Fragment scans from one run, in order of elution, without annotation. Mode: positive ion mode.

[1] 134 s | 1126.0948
abundant (> 50 %): [188.072 205.097]
less abundant (10–50 %): [144.077 146.062 189.085 190.081 201.012 206.103 206.140 450.393 719.010 839.056 898.475 922.010]
low abundance (≤ 10 %): [143.070 159.820 203.055 208.108 567.271 716.039 827.396 829.290 907.956 923.001 924.031 948.867]

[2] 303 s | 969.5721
abundant (> 50 %): [504.268 505.273 969.574]
less abundant (10–50 %): [456.918 469.289 488.295 506.273 510.909 520.325 522.274 524.263 527.253 736.891 736.928 737.909 922.013]
low abundance (≤ 10 %): [362.248 440.230 466.342 489.315 490.314 499.698 504.013 520.254 600.551 738.413 795.703 948.310]

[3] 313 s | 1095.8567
abundant (> 50 %): [538.919 540.915 542.915]
less abundant (10–50 %): [155.044 366.171 387.120 491.305 539.911 539.941 540.255 541.917 544.138 544.189 546.129 554.233 560.894 578.935 584.876 602.081 646.850 855.855 932.984]
low abundance (≤ 10 %): [352.952 543.914 561.129 561.890 824.027 863.729]

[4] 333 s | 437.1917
abundant (> 50 %): [437.191]
less abundant (10–50 %): [192.953 219.151 283.119 303.128 310.169]
low abundance (≤ 10 %): [125.085 131.002 157.048 171.118 175.101 204.022 206.009 221.006 228.143 241.125 251.119 280.030 290.942 291.200 294.036 307.155 308.994 316.110 319.200 393.016 422.788 434.252]

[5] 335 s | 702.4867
abundant (> 50 %): [288.290]
less abundant (10–50 %): [205.134 288.357 289.294 307.155 359.227 378.977 381.260 422.932 437.192 471.858 517.343 534.821 562.999]
low abundance (≤ 10 %): [135.005 182.917 184.068 301.234 335.137 373.034 432.291 483.877 500.894 524.960 536.067 540.305 551.110 567.115]

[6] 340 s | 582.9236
abundant (> 50 %): [352.949 540.915 542.911]
less abundant (10–50 %): [153.002 161.024 203.954 210.062 210.085 319.261 332.215 332.751 353.950 354.947 379.032 379.088 381.030 384.945 394.891 396.889 399.972 417.899 437.192 449.239 538.918 539.923 541.917 543.909 548.860]

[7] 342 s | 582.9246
abundant (> 50 %): [352.946 354.944 538.910 540.912]
less abundant (10–50 %): [115.041 119.082 149.012 153.001 186.804 196.085 200.952 210.064 210.132 233.218 246.095 289.007 299.105 353.951 355.880 359.220 363.031 379.034 380.033 381.032 539.920 541.911 542.915 546.737]

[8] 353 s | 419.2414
abundant (> 50 %): [419.241]
less abundant (10–50 %): [125.074]
low abundance (≤ 10 %): [121.098 122.027 136.086 142.939 171.139 191.006 191.116 193.072 201.001 209.113 209.157 225.005 246.995 264.052 266.163 267.884 279.167 289.294 301.062 305.024 319.207 323.115 323.201 375.210 376.297 417.228]

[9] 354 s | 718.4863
abundant (> 50 %): [304.284]
less abundant (10–50 %): [288.288 305.286 319.192 325.198 437.189 577.511]
low abundance (≤ 10 %): [119.085 121.098 122.077 124.124 263.162 279.113 303.274 303.921 304.337 320.242 324.245 326.271 367.202 419.234 436.219 472.991 525.052 573.115 578.653 579.531 585.809]

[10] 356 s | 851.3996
abundant (> 50 %): [437.194]
less abundant (10–50 %): [115.037 129.104 135.114 168.064 184.075 204.076 206.092 277.224 295.114 325.030 328.209 340.186 409.075 415.258 438.202 439.211 454.188 456.931 472.736 475.125 529.054 543.128 599.533 634.133 637.316 705.721 726.900]

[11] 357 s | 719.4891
abundant (> 50 %): [304.285]
less abundant (10–50 %): [184.073 240.142 288.288 289.289 302.268 304.331 305.286 437.194 577.517 578.522]
low abundance (≤ 10 %): [134.998 140.068 199.168 248.240 271.171 283.073 286.272 306.282 331.187 361.239 387.187 416.815 468.226 507.152 526.223 557.101 598.278]

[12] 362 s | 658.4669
abundant (> 50 %): [244.263]
less abundant (10–50 %): [245.268 437.190]
low abundance (≤ 10 %): [128.997 136.076 138.050 158.036 160.059 164.914 209.128 217.122 233.000 244.116 313.106 325.140 327.133 339.244 374.002 403.158 423.148 437.278 442.125 445.295 489.799 495.871 509.087 566.088 618.813]

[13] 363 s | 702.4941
abundant (> 50 %): [288.290]
less abundant (10–50 %): [135.082 203.047 203.248 221.124 228.982 237.010 242.962 264.262 268.265 277.224 280.703 286.275 287.273 289.290 305.152 361.231 390.232 414.852 432.007 437.195 438.204 439.192 454.165 471.065 495.269 498.992 563.556]

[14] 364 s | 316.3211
abundant (> 50 %): [316.319]
less abundant (10–50 %): [66.002 88.079 89.076 105.068 106.086 107.090 108.088 135.072 144.094 162.135 173.097 185.080 207.166 211.145 214.139 235.150 254.242 254.286 256.261 260.960 299.309]
low abundance (≤ 10 %): [93.069 161.127 172.074 231.863 245.192 300.910]

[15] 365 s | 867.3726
abundant (> 50 %): [453.165]
less abundant (10–50 %): [437.193 454.172 455.164 606.553]
low abundance (≤ 10 %): [166.095 186.017 199.168 206.018 264.269 287.211 300.838 345.135 345.205 391.765 415.221 438.185 438.214 453.267 454.208 477.107 603.536 605.553 607.544 631.038 676.696 685.614 779.359]

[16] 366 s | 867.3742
abundant (> 50 %): [453.168]
less abundant (10–50 %): [437.198 454.167 605.547 606.557]
low abundance (≤ 10 %): [104.106 207.083 223.168 272.222 283.016 341.306 438.199 448.384 455.169 463.369 531.278 537.099 564.888 603.531 611.527 615.239 641.754 658.852 672.071 692.120 715.630 738.089 768.074]

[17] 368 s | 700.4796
abundant (> 50 %): [286.275]
less abundant (10–50 %): [129.107 179.895 192.961 262.910 268.264 269.266 287.275 288.289 415.223 437.191 536.473]
low abundance (≤ 10 %): [135.077 137.157 278.871 286.313 289.292 291.024 293.011 337.011 439.191 446.131 450.860 469.040 512.844 516.018 527.907 533.214]

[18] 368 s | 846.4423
abundant (> 50 %): [415.210 437.194]
less abundant (10–50 %): [81.036 119.085 135.001 135.080 137.136 151.077 167.930 213.137 223.183 251.148 277.105 281.141 282.134 284.835 293.866 361.201 376.282 416.212 417.215 432.235 435.339 437.248 576.231 583.061 587.114 588.743]

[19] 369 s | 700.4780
abundant (> 50 %): [268.262 286.274 288.286]
less abundant (10–50 %): [98.907 106.083 107.942 268.296 269.272 269.313 287.279 308.289 317.108 324.729 335.051 400.891 415.197 437.196 438.193 440.189 459.135 460.947 485.069 496.895 525.635 571.075 589.173 593.083 599.626]

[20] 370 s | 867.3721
abundant (> 50 %): [453.169]
less abundant (10–50 %): [454.172 455.168]
low abundance (≤ 10 %): [437.196 456.171 605.554]

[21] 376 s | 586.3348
abundant (> 50 %): [326.308]
less abundant (10–50 %): [124.119 173.055 179.183 189.142 242.083 272.291 277.184 282.277 308.311 309.310 311.175 325.022 327.314 340.280 341.106 366.216 367.918 386.127 399.204 421.208 469.121 479.228 485.142 584.289]
low abundance (≤ 10 %): [258.104 328.316 413.101]

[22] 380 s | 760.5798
abundant (> 50 %): [184.073]
less abundant (10–50 %): [340.281 437.194 760.588]
low abundance (≤ 10 %): [92.059 109.099 159.087 166.021 184.118 185.074 217.120 218.975 243.145 263.158 273.033 293.212 321.274 322.308 349.261 353.210 415.039 427.162 438.189 491.459 543.165 551.942 558.815 602.813]

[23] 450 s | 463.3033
abundant (> 50 %): [463.303]
low abundance (≤ 10 %): [112.053 121.080 124.998 127.035 138.064 148.060 149.139 151.980 155.064 167.073 184.070 184.102 186.085 189.054 200.098 221.154 225.076 233.145 249.155 270.058 270.277 301.134 315.789 337.171 354.290 371.228 387.245]

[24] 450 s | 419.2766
abundant (> 50 %): [419.275]
less abundant (10–50 %): [171.055 293.135]
low abundance (≤ 10 %): [91.053 95.088 112.046 121.076 122.035 129.105 132.104 133.062 135.079 142.936 157.065 177.095 180.957 184.073 187.075 209.128 240.101 249.990 261.188 264.272 266.182 321.242 329.055 364.768 373.246]

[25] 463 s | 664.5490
abundant (> 50 %): [366.297]
less abundant (10–50 %): [81.071 123.083 264.274 277.220 281.263 319.182 319.224 320.249 321.238 323.220 335.253 343.233 363.249 364.256 477.365 502.494 502.547 520.506 521.515 523.513]
low abundance (≤ 10 %): [320.964 322.205 339.215 351.244 363.187 371.427 389.239]

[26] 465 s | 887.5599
abundant (> 50 %): [627.535 628.530]
less abundant (10–50 %): [163.114 165.067 193.116 269.239 282.280 283.017 341.306 341.339 341.382 342.313 345.234 349.173 349.290 399.224 467.383 471.211 479.341 485.212 489.271 528.240 560.492 563.872 605.556 610.961 629.542 631.563]

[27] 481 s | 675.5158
abundant (> 50 %): [321.239]
less abundant (10–50 %): [184.072 319.218 322.242 347.253 349.235 363.299 377.265]
low abundance (≤ 10 %): [139.074 140.069 189.122 249.967 304.263 306.789 307.186 322.946 325.236 350.263 371.280 378.261 379.240 389.332 392.311 393.231 395.261 549.267 613.364 672.419]

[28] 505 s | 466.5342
abundant (> 50 %): [466.539]
less abundant (10–50 %): [119.089 131.089 132.101 136.072 140.067 169.070 169.101 186.947 199.057 205.074 210.109 238.171 240.262 255.190 266.101 270.267 292.297 293.062 307.668 331.154 363.297 370.328 398.196]
low abundance (≤ 10 %): [293.215 302.121 353.269 362.265]

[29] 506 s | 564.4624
abundant (> 50 %): [219.174 564.463]
less abundant (10–50 %): [149.025 184.073 220.178 237.109 237.161 270.280 271.281 305.213 321.204 508.390 561.512]
low abundance (≤ 10 %): [101.066 112.030 120.085 159.122 233.170 235.170 236.967 244.269 254.282 256.271 263.168 305.298 329.250 376.231 456.485]

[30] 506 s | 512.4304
abundant (> 50 %): [270.280 512.428]
less abundant (10–50 %): [86.094 109.066 111.120 112.030 126.076 139.096 155.111 156.108 179.138 191.058 197.153 199.049 201.069 213.113 219.207 269.173 270.189 271.278 324.270 451.342 492.551 505.438 509.379 509.547 510.386 510.557]

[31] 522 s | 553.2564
abundant (> 50 %): [553.255]
less abundant (10–50 %): [270.278 419.182]
low abundance (≤ 10 %): [64.052 86.094 97.101 104.067 119.084 126.054 132.097 146.076 201.131 235.970 238.140 264.271 287.315 301.156 311.295 349.286 366.311 420.181 509.535 536.449 550.462 550.578 550.616 551.625 551.653]

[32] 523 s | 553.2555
abundant (> 50 %): [553.256]
less abundant (10–50 %): [270.278 270.308 282.337 299.322 550.632 551.630]
low abundance (≤ 10 %): [88.084 95.082 120.086 123.118 133.083 159.117 199.053 220.099 263.122 265.210 289.283 298.303 308.980 316.821 403.225 413.343 419.185 421.212 472.390 494.225 494.287]

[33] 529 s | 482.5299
abundant (> 50 %): [482.530]
less abundant (10–50 %): [86.103 116.067 121.095 161.134 175.151 184.073 204.116 225.088 254.281 401.344 419.309 464.516 480.519]
low abundance (≤ 10 %): [84.084 88.071 136.074 139.140 167.047 185.088 196.108 215.053 239.141 258.279 263.238 280.260 282.316 400.364]

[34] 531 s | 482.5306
abundant (> 50 %): [482.529]
less abundant (10–50 %): [88.036 120.095 121.060 121.098 127.073 137.134 145.908 169.054 181.160 221.130 227.249 240.230 241.196 254.280 255.287 256.262 283.109 286.312 309.155 312.294 324.352 333.183 408.186 430.227 464.509 465.525 480.522]

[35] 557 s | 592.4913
abundant (> 50 %): [219.174 592.496]
less abundant (10–50 %): [101.040 118.089 119.087 141.176 203.103 223.094 226.073 235.235 256.255 264.175 265.144 269.148 286.309 297.280 298.317 305.214 311.193 311.312 346.221 401.288 449.403 489.381 545.326 550.365 551.050 577.592]

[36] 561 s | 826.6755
abundant (> 50 %): [184.073]
less abundant (10–50 %): [264.267 305.979 628.602]
low abundance (≤ 10 %): [136.943 139.037 162.961 185.076 206.061 251.063 262.040 306.977 399.089 405.336 423.365 449.213 487.347 520.505 560.500 629.605 645.491 646.604 647.624 766.477 767.484 810.686 823.643 824.643]

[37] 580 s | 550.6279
abundant (> 50 %): [550.626]
less abundant (10–50 %): [80.056 105.070 119.085 156.065 165.126 214.104 261.153 264.266 289.229 304.087 311.298 313.135 402.324 411.385 412.277 502.397 502.814 508.543 547.491]
low abundance (≤ 10 %): [270.291 319.300 325.309 363.285 447.353 503.506 509.544 547.423]

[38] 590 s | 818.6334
abundant (> 50 %): [184.074]
less abundant (10–50 %): [760.585]
low abundance (≤ 10 %): [124.999 183.994 185.077 186.077 264.262 494.561 757.520 761.462 761.591 762.597 815.622 816.606]

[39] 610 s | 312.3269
abundant (> 50 %): [312.324]
less abundant (10–50 %): [79.053 97.062 104.029 111.060 137.059 140.075 158.106 163.157 210.124 211.203 227.114 245.161]
low abundance (≤ 10 %): [104.047 116.105 148.085 161.210 169.054 186.060 190.096 196.083 221.103 230.126 231.210 250.069 268.167 268.297 271.162]

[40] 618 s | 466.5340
abundant (> 50 %): [466.535]
low abundance (≤ 10 %): [85.026 98.104 101.068 102.096 105.069 111.097 130.119 130.159 150.138 172.063 182.087 189.093 190.105 195.140 199.145 214.249 256.277 268.134 299.312 310.208 362.391 406.786 431.388 447.479 448.850 453.520 463.399]

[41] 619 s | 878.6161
abundant (> 50 %): [518.493 536.498]
less abundant (10–50 %): [124.084 184.075 252.266 262.063 264.264 265.276 282.273 284.264 305.979 306.985 323.116 506.493 507.488 518.589 519.503 537.506 538.504 577.520 603.530 698.550 699.555 841.498 860.619 874.591 876.593 876.662]

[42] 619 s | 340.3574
abundant (> 50 %): [340.357]
less abundant (10–50 %): [210.100]
low abundance (≤ 10 %): [86.059 93.067 106.060 107.061 107.090 115.054 132.074 133.102 135.113 137.096 143.067 147.075 161.132 163.109 177.167 182.162 183.170 184.075 198.235 213.108 221.192 240.237 272.087 284.293 302.297 320.230]

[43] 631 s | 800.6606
abundant (> 50 %): [184.074]
less abundant (10–50 %): [264.267 603.588 739.465]
low abundance (≤ 10 %): [66.893 120.966 131.103 146.986 169.130 179.181 185.074 252.277 587.239 591.583 600.571 602.588 604.595 620.599 621.485 621.611 659.593 661.638 737.493 738.473 782.645 796.534 798.551 798.593]

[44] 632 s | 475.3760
abundant (> 50 %): [87.086 95.084 105.068 113.069 119.089 123.081 124.038 124.091 125.069 150.055 175.149 185.055 209.116 215.123 249.221 256.264 261.246 271.167 291.115 295.165 316.294 328.259 383.199 386.362 433.205 472.342 473.363 473.423]

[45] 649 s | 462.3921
abundant (> 50 %): [462.394]
less abundant (10–50 %): [81.069 97.067 106.064 111.082 137.133 151.108 161.137 165.123 179.106 196.108 227.180 234.230 240.184 242.172 242.283 247.100 258.132 263.248 288.229 294.216 359.329 380.271 415.358 420.345 420.392 459.381 460.344]

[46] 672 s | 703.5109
abundant (> 50 %): [184.073 264.270 703.513]
less abundant (10–50 %): [247.246 252.264 265.270 282.281 520.505 592.383]
low abundance (≤ 10 %): [99.085 111.116 144.111 185.073 186.076 205.108 210.091 283.257 286.158 308.299 349.231 417.687 479.287 578.385 591.386 670.892 682.556 683.567 700.511]

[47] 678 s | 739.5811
abundant (> 50 %): [184.074]
less abundant (10–50 %): [106.971 120.966 164.004 185.075 192.131 222.228 259.079 272.265 342.320 350.310 391.270 393.262 431.334 459.408 481.324 551.513 556.504 589.477 601.346 601.527 602.529 670.617 680.500 720.468 720.633 735.578 737.389]

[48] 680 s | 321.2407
abundant (> 50 %): [60.972 97.054 110.057 111.089 119.059 121.104 122.075 135.123 136.084 138.069 149.020 149.098 158.089 158.879 162.083 179.088 193.130 195.099 209.082 211.096 213.149 219.184 238.159 248.011 279.187 287.208 303.263]
less abundant (10–50 %): [123.077]

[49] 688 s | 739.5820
abundant (> 50 %): [184.073]
less abundant (10–50 %): [120.966 185.077 186.093 188.078 209.119 220.971 227.133 294.281 439.338 455.509 526.292 599.489 601.513 603.553 735.562]
low abundance (≤ 10 %): [118.084 132.104 133.088 199.053 255.251 259.076 277.124 419.255 494.399 495.407 595.457 737.600]

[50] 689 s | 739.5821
abundant (> 50 %): [184.074]
less abundant (10–50 %): [105.123 120.964 126.009 136.121 167.052 185.076 186.076 197.084 207.129 232.130 241.073 247.154 269.295 270.271 309.127 313.274 389.267 389.341 416.405 419.387 427.474 462.224 530.243 556.500 681.478 735.575 736.586]

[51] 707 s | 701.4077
abundant (> 50 %): [184.073 253.072 701.409]
less abundant (10–50 %): [98.984 125.001 140.115 175.099 223.058 227.201 233.115 235.095 243.080 254.077 279.233 286.309 310.124 347.265 368.227 405.292 456.213 552.330 561.537 562.518 607.387 616.284 631.517 698.425 698.617]

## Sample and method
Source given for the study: Homo sapiens
Acquired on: maXis
Run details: material: fermented food; food sample: FF6
Dataset: CF Sputum vs. Food
